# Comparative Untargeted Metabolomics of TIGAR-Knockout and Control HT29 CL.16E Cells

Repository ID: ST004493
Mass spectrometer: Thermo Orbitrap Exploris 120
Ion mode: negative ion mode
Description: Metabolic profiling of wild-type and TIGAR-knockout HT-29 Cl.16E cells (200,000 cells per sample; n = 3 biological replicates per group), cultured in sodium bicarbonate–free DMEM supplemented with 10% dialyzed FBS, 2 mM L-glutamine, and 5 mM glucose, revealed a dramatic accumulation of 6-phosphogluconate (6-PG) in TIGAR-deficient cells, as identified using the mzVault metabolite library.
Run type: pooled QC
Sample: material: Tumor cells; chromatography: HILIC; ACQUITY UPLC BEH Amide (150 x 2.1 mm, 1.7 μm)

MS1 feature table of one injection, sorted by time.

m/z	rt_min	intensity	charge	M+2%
222.0388	6.10	1.0e5	-	-
191.0304	6.10	7.9e4	-	-
355.0077	6.10	2.3e5	2	-
262.0252	6.10	1.5e5	-	-
228.0643	6.11	5.9e5	1	3
278.0468	6.11	4.4e5	1	-
306.0506	6.11	3.8e5	1	-
302.0832	6.11	2.6e5	1	-
160.0378	6.11	1.4e5	-	-
218.0356	6.11	1.2e5	-	-
242.0799	6.11	9.8e4	-	-
260.9420	6.11	8.2e4	-	-
152.0119	6.11	5.8e5	-	-
351.1088	6.11	7.0e4	-	-
167.0354	6.12	3.8e5	-	-
226.0487	6.12	1.6e5	-	-
166.0275	6.12	1.2e5	-	-
365.1245	6.12	1.1e5	-	-
242.9442	6.14	1.5e5	-	-
252.0627	6.15	9.9e4	1	-
321.0876	6.16	2.7e5	1	10
180.9520	6.16	9.7e4	-	-
160.0378	6.17	1.4e5	-	-
195.0511	6.17	1.3e5	-	-
198.9180	6.18	1.8e5	-	-
338.0667	6.18	1.3e5	-	-
191.0313	6.18	9.4e4	-	-
260.0358	6.18	7.7e4	-	-
331.0719	6.18	7.7e4	-	-
358.0124	6.18	8.5e4	-	-
354.0607	6.19	1.9e5	-	-
246.9696	6.20	3.6e5	2	-
234.9416	6.20	1.5e5	-	-
218.9471	6.20	1.3e5	-	-
268.4725	6.21	8.8e4	-	-
273.4647	6.21	5.5e5	2	-
300.9503	6.21	4.3e5	-	-
260.8608	6.21	1.2e5	-	-
253.4626	6.21	9.0e4	2	-
252.9603	6.22	6.4e5	1	-
